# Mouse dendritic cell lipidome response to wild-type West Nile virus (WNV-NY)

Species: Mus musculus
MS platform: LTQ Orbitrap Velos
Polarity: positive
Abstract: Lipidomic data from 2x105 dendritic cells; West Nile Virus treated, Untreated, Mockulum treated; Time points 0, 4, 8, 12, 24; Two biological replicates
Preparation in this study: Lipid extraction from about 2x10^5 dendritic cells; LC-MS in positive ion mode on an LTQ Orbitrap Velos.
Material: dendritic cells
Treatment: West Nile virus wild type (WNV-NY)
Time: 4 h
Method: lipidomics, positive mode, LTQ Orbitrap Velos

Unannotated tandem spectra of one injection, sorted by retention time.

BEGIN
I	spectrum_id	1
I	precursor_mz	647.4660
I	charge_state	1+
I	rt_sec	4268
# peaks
- 291.1539 <2%>
- 329.2618 <2%>
- 347.1135 <9%>
- 385.2428 <12%>
- 386.2288 <1%>
- 403.2714 <1%>
- 423.2451 <1%>
- 441.3139 <100%>
- 442.2838 <15%>
- 479.4294 <2%>
- 535.4684 <3%>
- 591.4539 <31%>
- 592.4364 <6%>
- 611.8092 <1%>
- 628.7126 <4%>
- 629.6448 <11%>
- 630.5651 <1%>
END

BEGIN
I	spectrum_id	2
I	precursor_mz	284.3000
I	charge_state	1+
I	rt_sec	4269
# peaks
- 112.0604 <2%>
- 114.1512 <2%>
- 126.1342 <2%>
- 136.1783 <3%>
- 137.0676 <2%>
- 139.1678 <3%>
- 142.1493 <2%>
- 143.0107 <3%>
- 143.9493 <2%>
- 149.1131 <3%>
- 151.1965 <2%>
- 152.1533 <2%>
- 153.1053 <2%>
- 157.1762 <2%>
- 158.1306 <13%>
- 164.1661 <2%>
- 166.2087 <3%>
- 171.1931 <5%>
- 179.1863 <2%>
- 182.1388 <2%>
- 184.1865 <1%>
- 185.2027 <2%>
- 196.2049 <1%>
- 200.2239 <3%>
- 212.2588 <2%>
- 214.2110 <3%>
- 248.2502 <32%>
- 249.2181 <54%>
- 256.2648 <11%>
- 266.2495 <81%>
- 267.2630 <100%>
- 268.0578 <2%>
- 284.3018 <42%>
END

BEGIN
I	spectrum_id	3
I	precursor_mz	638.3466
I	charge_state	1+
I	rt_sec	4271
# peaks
- 95.0870 <1%>
- 283.2654 <1%>
- 311.2968 <2%>
- 337.0268 <4%>
- 338.0323 <2%>
- 393.0908 <8%>
- 394.0941 <7%>
- 469.1219 <1%>
- 470.1231 <1%>
- 525.1852 <10%>
- 526.1881 <27%>
- 581.2479 <13%>
- 582.2518 <100%>
END

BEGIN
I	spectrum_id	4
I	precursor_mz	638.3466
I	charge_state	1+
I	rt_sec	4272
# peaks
- 506.4553 <1%>
- 525.3804 <2%>
- 526.2739 <3%>
- 581.2707 <17%>
- 582.2958 <100%>
- 583.2181 <2%>
- 603.6218 <1%>
- 619.6558 <2%>
- 620.8940 <9%>
- 621.5145 <10%>
END

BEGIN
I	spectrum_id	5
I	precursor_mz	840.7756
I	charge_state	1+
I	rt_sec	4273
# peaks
- 95.0868 <2%>
- 106.9555 <2%>
- 115.0770 <3%>
- 123.1179 <3%>
- 143.1088 <4%>
- 157.1243 <5%>
- 184.0754 <60%>
- 194.8168 <2%>
- 202.8515 <2%>
- 418.8315 <2%>
- 423.4196 <5%>
- 437.4467 <3%>
- 451.4547 <12%>
- 465.4690 <3%>
- 479.4896 <3%>
- 489.6666 <2%>
- 511.2297 <3%>
- 522.2681 <8%>
- 523.2653 <13%>
- 551.2975 <4%>
- 558.6109 <2%>
- 558.9049 <2%>
- 589.3734 <2%>
- 592.4837 <2%>
- 625.2073 <2%>
- 762.5223 <5%>
- 763.5148 <36%>
- 774.5486 <5%>
- 775.5514 <100%>
- 781.5224 <3%>
- 805.5870 <2%>
- 827.5770 <2%>
- 828.5878 <2%>
- 828.6767 <1%>
- 835.4304 <2%>
END

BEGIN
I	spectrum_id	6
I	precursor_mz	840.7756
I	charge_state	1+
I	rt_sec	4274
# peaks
- 184.0623 <3%>
- 399.3821 <2%>
- 423.4382 <5%>
- 427.3204 <8%>
- 437.4544 <3%>
- 441.4842 <3%>
- 451.5156 <9%>
- 455.3134 <6%>
- 465.5240 <4%>
- 469.3816 <2%>
- 479.5216 <6%>
- 493.5470 <5%>
- 507.5542 <3%>
- 539.6249 <2%>
- 566.7358 <2%>
- 567.4523 <3%>
- 581.4982 <3%>
- 665.5818 <3%>
- 679.6207 <4%>
- 693.6136 <3%>
- 707.6520 <6%>
- 721.6029 <5%>
- 735.6091 <4%>
- 762.9233 <7%>
- 763.6439 <42%>
- 775.6486 <4%>
- 777.7461 <5%>
- 780.9478 <2%>
- 792.8708 <13%>
- 793.6006 <100%>
- 794.6064 <4%>
- 795.6501 <2%>
- 805.6842 <6%>
- 821.8154 <3%>
- 822.9420 <17%>
- 823.6874 <18%>
END

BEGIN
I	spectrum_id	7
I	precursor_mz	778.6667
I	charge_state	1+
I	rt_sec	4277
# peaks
- 493.4513 <1%>
- 507.5106 <9%>
- 508.5843 <8%>
- 521.5814 <2%>
- 522.5798 <1%>
- 535.4791 <2%>
- 713.7603 <2%>
- 715.8894 <1%>
- 731.6093 <6%>
- 742.8687 <8%>
- 743.6895 <100%>
- 744.6826 <2%>
- 759.8241 <1%>
- 760.8102 <15%>
- 761.7051 <23%>
END

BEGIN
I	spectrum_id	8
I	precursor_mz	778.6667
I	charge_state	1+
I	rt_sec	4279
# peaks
- 392.2964 <1%>
- 479.5306 <1%>
- 480.5839 <1%>
- 494.5787 <1%>
- 507.5629 <7%>
- 508.5357 <8%>
- 521.5718 <2%>
- 535.5710 <1%>
- 731.5532 <5%>
- 743.6128 <100%>
- 744.4987 <3%>
- 759.7782 <1%>
- 760.8340 <15%>
- 761.6857 <23%>
END

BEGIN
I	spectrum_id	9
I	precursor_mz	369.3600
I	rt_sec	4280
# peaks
- 95.0978 <12%>
- 111.0749 <9%>
- 121.1541 <10%>
- 123.0871 <10%>
- 135.0506 <46%>
- 137.1786 <9%>
- 147.1133 <41%>
- 149.1076 <32%>
- 161.1123 <56%>
- 163.1762 <16%>
- 165.1642 <11%>
- 175.1247 <34%>
- 179.1660 <16%>
- 189.1515 <42%>
- 201.1485 <16%>
- 203.1874 <51%>
- 205.2323 <19%>
- 215.1574 <40%>
- 217.2667 <23%>
- 219.2197 <23%>
- 229.1656 <32%>
- 243.2159 <100%>
- 245.2993 <18%>
- 257.2176 <67%>
- 259.2369 <57%>
- 261.3136 <9%>
- 271.1935 <15%>
- 273.2932 <42%>
- 281.1343 <8%>
- 285.2639 <22%>
- 287.2704 <66%>
- 297.3538 <15%>
- 299.3600 <10%>
- 313.3089 <20%>
- 327.2108 <15%>
- 351.2899 <24%>
END

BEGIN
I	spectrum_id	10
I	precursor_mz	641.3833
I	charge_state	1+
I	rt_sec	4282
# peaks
- 171.1358 <5%>
- 195.0204 <79%>
- 247.0741 <5%>
- 255.1629 <6%>
- 267.3128 <5%>
- 283.3149 <11%>
- 284.2458 <6%>
- 340.3789 <4%>
- 382.2924 <5%>
- 385.3506 <7%>
- 387.3319 <9%>
- 389.3739 <67%>
- 405.3742 <10%>
- 447.1976 <7%>
- 451.4711 <7%>
- 466.5091 <5%>
- 480.5271 <16%>
- 501.4843 <4%>
- 507.5623 <8%>
- 519.5613 <8%>
- 529.6679 <6%>
- 536.5963 <7%>
- 541.4093 <6%>
- 543.5781 <5%>
- 550.5530 <5%>
- 557.7149 <8%>
- 567.4119 <8%>
- 571.6715 <7%>
- 581.4900 <13%>
- 583.4971 <14%>
- 585.4587 <13%>
- 590.6774 <4%>
- 622.6448 <24%>
- 623.6237 <100%>
- 624.6085 <41%>
- 632.1777 <6%>
END

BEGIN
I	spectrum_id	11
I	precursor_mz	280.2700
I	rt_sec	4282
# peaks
- 95.0867 <6%>
- 97.1022 <3%>
- 100.0769 <2%>
- 107.0868 <1%>
- 109.1024 <7%>
- 111.1181 <2%>
- 114.0926 <4%>
- 121.1025 <3%>
- 123.1182 <5%>
- 125.0974 <2%>
- 128.1084 <4%>
- 133.1026 <2%>
- 135.1183 <4%>
- 137.1340 <4%>
- 142.1241 <4%>
- 147.1184 <3%>
- 149.1341 <4%>
- 151.1132 <1%>
- 151.1497 <4%>
- 156.1400 <4%>
- 161.1344 <3%>
- 163.1499 <3%>
- 165.1290 <1%>
- 165.1656 <5%>
- 167.1450 <2%>
- 170.1556 <3%>
- 175.1500 <3%>
- 179.1813 <4%>
- 181.1606 <1%>
- 184.1714 <3%>
- 189.1658 <2%>
- 198.1873 <2%>
- 221.2289 <2%>
- 245.2292 <34%>
- 263.2398 <56%>
- 280.2667 <100%>
END

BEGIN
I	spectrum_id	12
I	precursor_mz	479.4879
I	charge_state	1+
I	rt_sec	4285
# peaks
- 111.1403 <3%>
- 125.0842 <3%>
- 135.0878 <1%>
- 139.1671 <3%>
- 151.1548 <1%>
- 153.1246 <2%>
- 167.2151 <2%>
- 195.1617 <3%>
- 199.1848 <1%>
- 209.2682 <2%>
- 213.2049 <1%>
- 223.2840 <2%>
- 227.2398 <1%>
- 237.2158 <3%>
- 241.2951 <3%>
- 243.2917 <1%>
- 251.2556 <2%>
- 255.2178 <3%>
- 265.2690 <1%>
- 269.2794 <1%>
- 279.2932 <2%>
- 283.2675 <1%>
- 293.3662 <1%>
- 299.3350 <1%>
- 317.3886 <1%>
- 387.4372 <5%>
- 389.4396 <5%>
- 405.4335 <17%>
- 407.4374 <10%>
- 425.4833 <100%>
- 426.5151 <2%>
- 461.4830 <11%>
END

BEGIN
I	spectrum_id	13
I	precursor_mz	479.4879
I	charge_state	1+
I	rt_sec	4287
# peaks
- 111.1411 <4%>
- 123.0925 <2%>
- 125.0751 <3%>
- 127.0764 <1%>
- 135.1371 <1%>
- 137.1696 <1%>
- 139.1196 <2%>
- 141.1279 <1%>
- 153.1766 <2%>
- 167.1705 <1%>
- 181.2154 <2%>
- 195.1721 <2%>
- 199.2535 <1%>
- 209.1615 <3%>
- 223.2408 <2%>
- 227.2178 <2%>
- 233.2624 <1%>
- 237.2361 <3%>
- 241.2320 <4%>
- 251.2694 <1%>
- 255.2182 <4%>
- 265.2857 <2%>
- 269.3344 <1%>
- 279.2599 <2%>
- 293.2831 <2%>
- 323.3250 <1%>
- 335.4128 <1%>
- 387.4483 <4%>
- 389.4067 <6%>
- 405.4293 <16%>
- 407.3795 <11%>
- 423.4995 <2%>
- 425.4644 <100%>
- 443.4253 <2%>
- 461.4419 <10%>
- 462.2885 <2%>
END

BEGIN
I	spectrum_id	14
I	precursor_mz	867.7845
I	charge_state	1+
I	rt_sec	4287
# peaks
- 113.0113 <5%>
- 116.1155 <5%>
- 133.1730 <5%>
- 157.9669 <5%>
- 183.9893 <5%>
- 184.0752 <100%>
- 237.2588 <4%>
- 257.9474 <4%>
- 289.0908 <8%>
- 304.2698 <5%>
- 384.4537 <5%>
- 411.4009 <4%>
- 457.0926 <5%>
- 468.9466 <4%>
- 494.5938 <5%>
- 498.7220 <6%>
- 537.5918 <5%>
- 539.3585 <5%>
- 570.6198 <5%>
- 575.0994 <5%>
- 620.0890 <6%>
END

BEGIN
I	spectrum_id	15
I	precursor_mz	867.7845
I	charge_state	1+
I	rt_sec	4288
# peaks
- 184.0243 <9%>
- 245.0517 <7%>
- 311.3008 <10%>
- 312.3436 <6%>
- 339.3077 <8%>
- 368.9624 <9%>
- 426.4264 <7%>
- 451.5491 <11%>
- 453.4526 <6%>
- 466.4846 <9%>
- 480.5549 <13%>
- 496.6025 <7%>
- 508.6944 <10%>
- 536.8097 <6%>
- 566.6962 <15%>
- 579.7775 <16%>
- 585.5610 <8%>
- 594.6753 <27%>
- 607.7085 <6%>
- 615.7050 <9%>
- 622.7072 <7%>
- 636.6669 <16%>
- 650.6285 <6%>
- 779.6433 <11%>
- 790.2899 <16%>
- 790.9772 <7%>
- 795.9336 <6%>
- 804.8414 <15%>
- 807.6998 <8%>
- 811.7871 <9%>
- 820.0458 <9%>
- 820.6976 <21%>
- 831.7657 <21%>
- 832.9939 <8%>
- 849.9342 <59%>
- 850.8528 <100%>
END

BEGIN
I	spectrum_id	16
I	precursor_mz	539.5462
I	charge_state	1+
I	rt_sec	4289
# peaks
- 97.1023 <41%>
- 106.9517 <27%>
- 109.1021 <26%>
- 111.1171 <30%>
- 121.8987 <33%>
- 158.8494 <27%>
- 162.0877 <28%>
- 165.9249 <31%>
- 220.9093 <40%>
- 282.2814 <70%>
- 282.3036 <41%>
- 283.2854 <100%>
- 284.2875 <72%>
- 300.3123 <66%>
- 379.0441 <26%>
- 386.7374 <29%>
- 503.3687 <30%>
- 532.0491 <29%>
END

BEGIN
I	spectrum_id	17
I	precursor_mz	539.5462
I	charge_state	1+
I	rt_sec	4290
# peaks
- 281.2773 <2%>
- 282.3156 <4%>
- 283.2301 <2%>
- 465.5463 <2%>
- 467.5167 <22%>
- 521.5821 <100%>
- 522.6125 <11%>
END

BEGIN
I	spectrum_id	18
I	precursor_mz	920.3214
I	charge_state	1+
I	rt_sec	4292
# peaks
- 190.9486 <3%>
- 206.9309 <24%>
- 220.9944 <63%>
- 225.0354 <2%>
- 239.1121 <1%>
- 249.0465 <2%>
- 264.9943 <2%>
- 280.9793 <29%>
- 295.0395 <61%>
- 295.8857 <2%>
- 298.9474 <2%>
- 345.2783 <1%>
- 346.2198 <1%>
- 355.0804 <2%>
- 367.2328 <2%>
- 369.0745 <100%>
- 370.0451 <2%>
- 443.0828 <10%>
- 516.8179 <2%>
- 591.1976 <2%>
- 608.4821 <2%>
- 664.8284 <1%>
- 667.4869 <1%>
- 739.2424 <2%>
- 813.3470 <1%>
- 850.1516 <1%>
- 863.8945 <1%>
- 883.9049 <3%>
- 885.7733 <1%>
- 901.6331 <3%>
- 903.0790 <20%>
- 903.8577 <2%>
END

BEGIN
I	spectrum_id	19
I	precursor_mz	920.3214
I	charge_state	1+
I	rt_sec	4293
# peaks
- 191.0190 <6%>
- 205.1147 <1%>
- 206.9557 <30%>
- 209.0479 <2%>
- 221.0244 <62%>
- 224.9956 <2%>
- 249.0092 <1%>
- 265.0123 <2%>
- 267.0447 <2%>
- 280.9924 <30%>
- 295.0070 <78%>
- 295.8522 <1%>
- 298.9524 <2%>
- 345.3718 <1%>
- 355.1418 <2%>
- 367.8071 <1%>
- 369.0796 <100%>
- 443.2108 <11%>
- 493.4392 <1%>
- 516.9776 <4%>
- 591.2433 <2%>
- 626.7694 <1%>
- 652.8162 <2%>
- 665.2820 <2%>
- 667.4832 <1%>
- 668.5010 <3%>
- 739.3497 <2%>
- 881.7638 <2%>
- 884.8439 <1%>
- 902.0023 <4%>
- 903.1451 <12%>
END

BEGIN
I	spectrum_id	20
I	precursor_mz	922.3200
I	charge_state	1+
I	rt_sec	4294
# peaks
- 190.9415 <4%>
- 206.9876 <35%>
- 208.0222 <5%>
- 208.9479 <8%>
- 221.0105 <100%>
- 222.1403 <31%>
- 223.0745 <25%>
- 225.0049 <6%>
- 249.0060 <4%>
- 265.0150 <6%>
- 281.0231 <36%>
- 282.0354 <15%>
- 283.0327 <17%>
- 295.1660 <78%>
- 296.1872 <30%>
- 297.1313 <34%>
- 299.0765 <3%>
- 355.0724 <4%>
- 369.1024 <87%>
- 370.1447 <49%>
- 371.0883 <60%>
- 443.0948 <10%>
- 444.2364 <7%>
- 445.0386 <6%>
- 517.3130 <3%>
- 519.1870 <5%>
- 639.7595 <4%>
- 640.5975 <3%>
- 684.4098 <3%>
- 739.6010 <5%>
- 813.8462 <3%>
- 862.9515 <4%>
- 885.8480 <10%>
- 886.9862 <3%>
- 904.1077 <17%>
- 905.1187 <26%>
END

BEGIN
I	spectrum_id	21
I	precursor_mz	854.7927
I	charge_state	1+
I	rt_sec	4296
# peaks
- 357.3575 <17%>
- 413.2874 <26%>
- 423.3773 <41%>
- 427.3444 <19%>
- 437.5097 <26%>
- 441.2833 <79%>
- 451.4492 <82%>
- 455.3710 <17%>
- 465.5659 <30%>
- 469.3793 <39%>
- 483.4526 <11%>
- 493.5979 <17%>
- 507.5695 <41%>
- 553.6112 <14%>
- 580.7431 <15%>
- 581.5548 <25%>
- 595.4895 <13%>
- 598.6581 <10%>
- 599.6244 <13%>
- 623.6984 <11%>
- 651.6469 <11%>
- 663.7860 <15%>
- 665.7362 <16%>
- 679.7054 <25%>
- 693.7698 <13%>
- 707.7644 <30%>
- 721.7668 <40%>
- 735.7926 <30%>
- 749.7677 <27%>
- 763.7300 <9%>
- 777.8536 <42%>
- 791.7831 <31%>
- 819.7163 <61%>
- 835.9956 <41%>
- 837.0430 <62%>
- 837.8893 <100%>
END

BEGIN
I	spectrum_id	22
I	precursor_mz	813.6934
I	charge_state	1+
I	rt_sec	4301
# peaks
- 184.0318 <100%>
- 184.8725 <2%>
- 271.0721 <1%>
- 507.5819 <1%>
- 523.3347 <1%>
- 524.3955 <2%>
- 525.4630 <2%>
- 526.4215 <4%>
- 708.8074 <1%>
- 753.5228 <2%>
- 755.6798 <1%>
- 762.7736 <4%>
- 764.6434 <4%>
- 766.5110 <1%>
- 767.8745 <1%>
- 777.7705 <2%>
- 778.6449 <7%>
- 795.1533 <7%>
- 795.8147 <29%>
- 796.6925 <4%>
END

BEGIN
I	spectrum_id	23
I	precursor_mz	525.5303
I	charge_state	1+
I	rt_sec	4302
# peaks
- 185.1338 <1%>
- 195.0781 <2%>
- 239.1383 <2%>
- 254.2891 <1%>
- 269.3361 <2%>
- 283.3448 <1%>
- 313.2071 <2%>
- 329.3127 <1%>
- 381.4075 <2%>
- 382.3232 <1%>
- 385.4549 <2%>
- 413.4770 <1%>
- 435.5323 <3%>
- 437.5237 <1%>
- 450.5454 <1%>
- 451.5282 <2%>
- 452.6600 <1%>
- 453.5133 <30%>
- 463.5323 <1%>
- 465.4569 <2%>
- 466.5713 <1%>
- 467.3564 <3%>
- 469.1400 <69%>
- 470.1898 <17%>
- 471.3435 <2%>
- 481.4838 <1%>
- 483.4634 <2%>
- 490.5288 <2%>
- 493.4846 <1%>
- 497.8788 <2%>
- 507.5439 <100%>
- 508.5648 <78%>
- 509.5257 <3%>
- 516.5355 <1%>
END

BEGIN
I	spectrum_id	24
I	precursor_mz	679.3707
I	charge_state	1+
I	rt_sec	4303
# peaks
- 185.0860 <9%>
- 186.0921 <12%>
- 195.0317 <13%>
- 221.0063 <14%>
- 241.1147 <21%>
- 242.1079 <17%>
- 254.1894 <11%>
- 270.0761 <9%>
- 281.3226 <9%>
- 312.2541 <10%>
- 351.3944 <11%>
- 357.2224 <11%>
- 362.2176 <11%>
- 379.3315 <17%>
- 380.4375 <29%>
- 390.4094 <10%>
- 392.4180 <13%>
- 410.4427 <9%>
- 465.5256 <18%>
- 507.5128 <9%>
- 525.5020 <11%>
- 550.5720 <11%>
- 567.5682 <18%>
- 589.5911 <29%>
- 605.6853 <19%>
- 606.7727 <35%>
- 607.6293 <46%>
- 621.4052 <12%>
- 622.7486 <22%>
- 623.3680 <17%>
- 633.7906 <13%>
- 644.0451 <12%>
- 647.3589 <11%>
- 660.9179 <34%>
- 661.5961 <100%>
- 662.4419 <28%>
END

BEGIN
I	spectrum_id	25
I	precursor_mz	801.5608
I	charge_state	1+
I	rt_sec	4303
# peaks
- 125.0037 <2%>
- 145.0316 <2%>
- 150.9156 <2%>
- 163.1130 <2%>
- 184.0753 <100%>
- 184.2182 <2%>
- 195.0396 <3%>
- 216.7545 <2%>
- 219.1766 <67%>
- 223.7793 <2%>
- 358.1562 <2%>
- 453.1067 <3%>
- 526.2786 <2%>
- 594.9382 <2%>
- 714.6679 <2%>
END

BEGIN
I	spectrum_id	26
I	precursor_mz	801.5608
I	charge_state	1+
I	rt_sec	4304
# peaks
- 184.0795 <8%>
- 203.1308 <6%>
- 219.1200 <100%>
- 220.1354 <1%>
- 448.1688 <1%>
- 503.6616 <1%>
- 504.3596 <1%>
- 548.6346 <2%>
- 560.1805 <3%>
- 616.5270 <1%>
- 672.3185 <3%>
- 726.4933 <2%>
- 727.9159 <2%>
- 728.5607 <5%>
- 765.8553 <3%>
- 782.7412 <6%>
- 783.8708 <17%>
- 784.5627 <29%>
END

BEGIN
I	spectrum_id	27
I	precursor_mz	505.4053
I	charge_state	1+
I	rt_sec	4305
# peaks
- 125.1620 <5%>
- 153.1199 <3%>
- 165.1985 <3%>
- 223.2535 <4%>
- 227.1967 <11%>
- 235.2300 <3%>
- 239.2004 <4%>
- 240.2866 <3%>
- 241.2550 <5%>
- 249.1167 <5%>
- 253.0509 <5%>
- 255.3209 <12%>
- 263.2859 <5%>
- 269.3142 <3%>
- 281.2081 <4%>
- 317.3716 <2%>
- 367.3653 <3%>
- 379.4665 <3%>
- 403.4586 <6%>
- 407.4717 <3%>
- 409.4707 <3%>
- 417.3408 <5%>
- 421.4835 <5%>
- 431.2339 <3%>
- 432.3199 <3%>
- 433.4893 <8%>
- 447.4865 <4%>
- 451.5142 <3%>
- 459.6554 <3%>
- 460.4819 <3%>
- 469.5232 <7%>
- 477.5243 <3%>
- 486.6639 <7%>
- 487.5913 <100%>
- 488.4617 <59%>
- 489.3589 <2%>
END

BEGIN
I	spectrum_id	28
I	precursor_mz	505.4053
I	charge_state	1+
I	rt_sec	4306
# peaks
- 109.0829 <3%>
- 111.1496 <3%>
- 125.1083 <2%>
- 165.1830 <2%>
- 177.1850 <3%>
- 179.1918 <2%>
- 191.0743 <4%>
- 193.1732 <2%>
- 199.1757 <2%>
- 207.1886 <3%>
- 209.1789 <6%>
- 227.1941 <8%>
- 235.2024 <9%>
- 237.2839 <6%>
- 245.2540 <2%>
- 253.2089 <4%>
- 255.3027 <8%>
- 263.2807 <3%>
- 267.2843 <3%>
- 269.1628 <3%>
- 277.2515 <2%>
- 281.1590 <2%>
- 291.3130 <3%>
- 305.3412 <2%>
- 351.3916 <2%>
- 365.4236 <2%>
- 375.3067 <3%>
- 389.4411 <3%>
- 403.4156 <3%>
- 407.4623 <2%>
- 435.4209 <4%>
- 463.7202 <2%>
- 475.2887 <2%>
- 478.2853 <5%>
- 487.5103 <100%>
- 488.3909 <37%>
END

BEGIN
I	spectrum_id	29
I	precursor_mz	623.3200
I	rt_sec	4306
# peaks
- 95.0867 <1%>
- 109.1027 <1%>
- 123.1173 <1%>
- 147.1186 <1%>
- 239.0474 <1%>
- 244.9999 <1%>
- 309.2796 <1%>
- 377.0947 <1%>
- 378.0988 <1%>
- 433.1591 <7%>
- 434.1614 <11%>
- 435.1638 <5%>
- 623.3236 <100%>
END

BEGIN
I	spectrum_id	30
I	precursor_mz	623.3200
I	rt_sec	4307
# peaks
- 215.1314 <4%>
- 241.2418 <4%>
- 242.2278 <5%>
- 243.1730 <3%>
- 271.2593 <4%>
- 272.2053 <9%>
- 273.2190 <4%>
- 279.1891 <4%>
- 280.0789 <2%>
- 281.1674 <3%>
- 309.2920 <4%>
- 321.1024 <2%>
- 335.2694 <6%>
- 336.1943 <11%>
- 337.3326 <12%>
- 361.0982 <10%>
- 367.4355 <2%>
- 377.0339 <2%>
- 378.2328 <2%>
- 417.1740 <58%>
- 433.1857 <13%>
- 434.1938 <25%>
- 435.1967 <5%>
- 453.2491 <2%>
- 454.2094 <5%>
- 455.2462 <3%>
- 509.3262 <5%>
- 510.2527 <19%>
- 511.2610 <36%>
- 565.3358 <7%>
- 566.2948 <25%>
- 567.3127 <100%>
- 568.1940 <3%>
- 604.6381 <5%>
- 605.6492 <11%>
- 606.7023 <4%>
END

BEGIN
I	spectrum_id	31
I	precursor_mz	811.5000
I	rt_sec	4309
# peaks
- 184.0015 <19%>
- 195.1268 <4%>
- 277.2708 <2%>
- 333.3358 <3%>
- 339.9606 <17%>
- 341.1119 <9%>
- 342.0489 <11%>
- 377.0303 <3%>
- 418.4681 <36%>
- 419.4378 <40%>
- 435.4167 <100%>
- 436.4143 <49%>
- 437.4565 <81%>
- 439.5015 <3%>
- 523.4000 <3%>
- 524.5297 <6%>
- 529.6058 <3%>
- 537.6091 <19%>
- 538.6150 <13%>
- 551.5405 <13%>
- 552.6049 <16%>
- 565.4943 <4%>
- 566.5166 <4%>
- 599.5559 <3%>
- 627.5529 <3%>
- 670.7683 <3%>
- 734.5154 <4%>
- 750.9995 <4%>
- 751.6763 <10%>
- 752.7040 <3%>
- 764.5752 <9%>
- 776.1973 <3%>
- 792.2631 <4%>
- 793.1432 <17%>
- 793.8142 <29%>
- 794.4591 <40%>
END

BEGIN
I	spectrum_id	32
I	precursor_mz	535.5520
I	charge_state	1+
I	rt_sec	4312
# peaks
- 125.1306 <1%>
- 135.0935 <1%>
- 139.0996 <1%>
- 149.0808 <1%>
- 153.1202 <1%>
- 163.1352 <1%>
- 177.1175 <1%>
- 181.1527 <1%>
- 191.1659 <1%>
- 195.1311 <2%>
- 205.2233 <1%>
- 209.2354 <1%>
- 219.1680 <1%>
- 223.2097 <1%>
- 237.2578 <2%>
- 251.2171 <2%>
- 255.2302 <2%>
- 279.2984 <2%>
- 293.2358 <1%>
- 299.2952 <2%>
- 307.2964 <2%>
- 335.3959 <1%>
- 349.3675 <1%>
- 377.3620 <1%>
- 405.4381 <1%>
- 443.4947 <5%>
- 445.5179 <4%>
- 461.4985 <22%>
- 463.5151 <5%>
- 479.5544 <1%>
- 481.5515 <100%>
- 482.4731 <2%>
- 499.5572 <1%>
- 516.7250 <2%>
- 517.5780 <7%>
END

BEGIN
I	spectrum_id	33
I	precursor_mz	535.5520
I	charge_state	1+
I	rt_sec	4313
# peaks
- 125.1221 <1%>
- 139.0888 <1%>
- 149.1427 <1%>
- 163.1486 <1%>
- 167.1233 <1%>
- 181.2337 <1%>
- 209.1489 <1%>
- 219.2617 <1%>
- 223.2015 <2%>
- 237.2280 <1%>
- 251.2681 <1%>
- 255.2242 <2%>
- 265.2130 <1%>
- 279.2850 <1%>
- 283.2619 <1%>
- 293.2856 <1%>
- 299.3332 <1%>
- 321.3535 <1%>
- 335.3544 <1%>
- 391.4633 <1%>
- 445.5009 <4%>
- 461.5145 <22%>
- 463.4807 <5%>
- 481.5558 <100%>
- 516.6737 <1%>
- 517.5768 <6%>
END

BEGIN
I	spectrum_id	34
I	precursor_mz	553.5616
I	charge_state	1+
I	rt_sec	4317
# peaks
- 199.0675 <2%>
- 203.2497 <2%>
- 213.1202 <2%>
- 231.2772 <2%>
- 240.1223 <2%>
- 251.2919 <2%>
- 255.2173 <3%>
- 268.3290 <2%>
- 282.3420 <2%>
- 283.3251 <2%>
- 291.2008 <2%>
- 301.3665 <2%>
- 311.3802 <2%>
- 355.1768 <2%>
- 427.4794 <2%>
- 433.3863 <1%>
- 435.3828 <2%>
- 441.4832 <2%>
- 462.4305 <1%>
- 479.5258 <2%>
- 481.4967 <76%>
- 482.6653 <1%>
- 493.4267 <5%>
- 494.3296 <2%>
- 495.4312 <6%>
- 497.4627 <2%>
- 503.6948 <2%>
- 507.5534 <2%>
- 509.5061 <4%>
- 511.5595 <1%>
- 518.6011 <1%>
- 525.5388 <5%>
- 535.5858 <100%>
- 536.6478 <47%>
- 537.6677 <2%>
- 545.1741 <1%>
END

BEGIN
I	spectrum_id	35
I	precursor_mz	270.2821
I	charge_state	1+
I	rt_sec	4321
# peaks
- 109.1372 <2%>
- 123.9567 <1%>
- 130.0812 <2%>
- 137.1210 <1%>
- 138.1230 <1%>
- 140.1122 <3%>
- 144.0950 <2%>
- 149.1872 <1%>
- 152.1705 <2%>
- 156.1439 <3%>
- 158.1040 <100%>
- 159.1434 <4%>
- 161.0938 <1%>
- 167.1209 <2%>
- 175.1064 <1%>
- 190.9933 <2%>
- 195.0957 <1%>
- 196.0997 <2%>
- 197.1200 <3%>
- 198.1553 <6%>
- 202.2089 <2%>
- 210.1549 <6%>
- 211.1701 <4%>
- 212.2297 <7%>
- 216.2274 <12%>
- 224.1514 <3%>
- 226.1645 <2%>
- 228.1003 <5%>
- 229.1777 <1%>
- 234.2598 <5%>
- 235.2653 <2%>
- 238.2862 <1%>
- 242.9613 <3%>
- 252.2293 <31%>
- 253.2253 <13%>
- 254.1519 <2%>
END

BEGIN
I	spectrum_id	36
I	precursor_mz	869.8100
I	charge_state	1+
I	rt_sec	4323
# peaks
- 158.1026 <11%>
- 184.0752 <100%>
- 271.0496 <9%>
- 304.2125 <12%>
- 323.7527 <11%>
- 389.3293 <9%>
- 392.3648 <12%>
- 397.4281 <12%>
- 430.9977 <12%>
- 474.9102 <11%>
- 525.1468 <11%>
- 736.1677 <12%>
- 775.2552 <9%>
- 807.8679 <12%>
- 830.4716 <11%>
- 851.8452 <12%>
END

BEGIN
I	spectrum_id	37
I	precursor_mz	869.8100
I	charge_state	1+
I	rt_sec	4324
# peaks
- 256.1954 <6%>
- 297.3065 <8%>
- 414.4568 <7%>
- 427.3453 <14%>
- 441.4338 <12%>
- 442.5012 <6%>
- 455.4544 <10%>
- 456.4508 <12%>
- 466.5120 <7%>
- 479.5502 <22%>
- 484.4377 <6%>
- 508.6141 <21%>
- 603.7670 <8%>
- 694.7599 <16%>
- 699.3469 <6%>
- 711.6484 <6%>
- 721.7426 <8%>
- 722.8486 <6%>
- 725.9501 <6%>
- 736.8738 <10%>
- 764.7751 <6%>
- 778.9119 <8%>
- 791.9425 <7%>
- 792.7822 <21%>
- 797.9321 <10%>
- 799.8015 <6%>
- 806.8826 <13%>
- 813.6462 <6%>
- 822.8334 <9%>
- 834.0092 <19%>
- 834.9078 <7%>
- 842.0865 <10%>
- 851.0302 <8%>
- 851.9561 <100%>
- 852.9042 <62%>
- 857.5265 <7%>
END

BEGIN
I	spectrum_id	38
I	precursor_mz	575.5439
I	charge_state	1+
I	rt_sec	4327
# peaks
- 128.0867 <4%>
- 149.1229 <3%>
- 151.1364 <2%>
- 179.1878 <4%>
- 207.2214 <2%>
- 223.0670 <2%>
- 237.1631 <4%>
- 239.1774 <3%>
- 263.2774 <2%>
- 265.2312 <2%>
- 281.2445 <3%>
- 294.1903 <7%>
- 309.2441 <23%>
- 310.2876 <2%>
- 313.2671 <3%>
- 323.0122 <13%>
- 337.2968 <2%>
- 339.3257 <11%>
- 379.4435 <4%>
- 389.3287 <2%>
- 435.3456 <5%>
- 449.4510 <3%>
- 463.4296 <2%>
- 487.3209 <3%>
- 491.5753 <3%>
- 501.5392 <6%>
- 503.6661 <4%>
- 515.5018 <3%>
- 517.4771 <3%>
- 519.5786 <3%>
- 525.7408 <8%>
- 529.6376 <7%>
- 539.6071 <8%>
- 557.0569 <8%>
- 557.6984 <100%>
- 558.6024 <17%>
END

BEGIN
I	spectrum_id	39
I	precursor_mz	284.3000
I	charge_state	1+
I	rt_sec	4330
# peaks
- 111.1479 <2%>
- 121.1608 <1%>
- 125.1471 <2%>
- 130.1395 <2%>
- 137.1515 <3%>
- 142.0003 <3%>
- 143.1377 <1%>
- 153.1613 <2%>
- 155.1393 <2%>
- 164.1521 <4%>
- 170.2073 <3%>
- 177.2156 <2%>
- 178.1742 <3%>
- 179.2233 <1%>
- 184.2322 <1%>
- 185.1950 <4%>
- 193.2300 <2%>
- 199.2534 <2%>
- 206.2279 <1%>
- 211.2260 <2%>
- 214.1594 <3%>
- 222.9656 <2%>
- 224.2193 <4%>
- 249.2659 <56%>
- 266.2488 <36%>
- 267.2685 <100%>
- 267.9709 <3%>
END

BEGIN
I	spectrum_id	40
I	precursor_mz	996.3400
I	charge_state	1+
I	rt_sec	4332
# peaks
- 207.0982 <54%>
- 208.0590 <24%>
- 209.0004 <18%>
- 221.0609 <70%>
- 222.0997 <21%>
- 223.0932 <35%>
- 225.0040 <12%>
- 249.0201 <7%>
- 265.0108 <9%>
- 281.1070 <67%>
- 282.1433 <10%>
- 283.0606 <26%>
- 295.0899 <91%>
- 296.1353 <61%>
- 297.1956 <28%>
- 369.1580 <100%>
- 370.2362 <41%>
- 371.1847 <36%>
- 444.3228 <8%>
- 466.8922 <10%>
- 491.0744 <23%>
- 567.4629 <11%>
- 646.5276 <8%>
- 651.7726 <8%>
- 715.6731 <9%>
- 740.4904 <8%>
- 743.2528 <18%>
- 744.3540 <23%>
- 756.9991 <9%>
- 758.1473 <7%>
- 790.5581 <9%>
- 936.7385 <13%>
- 953.5117 <7%>
- 978.0887 <70%>
- 979.1169 <77%>
- 979.9381 <9%>
END
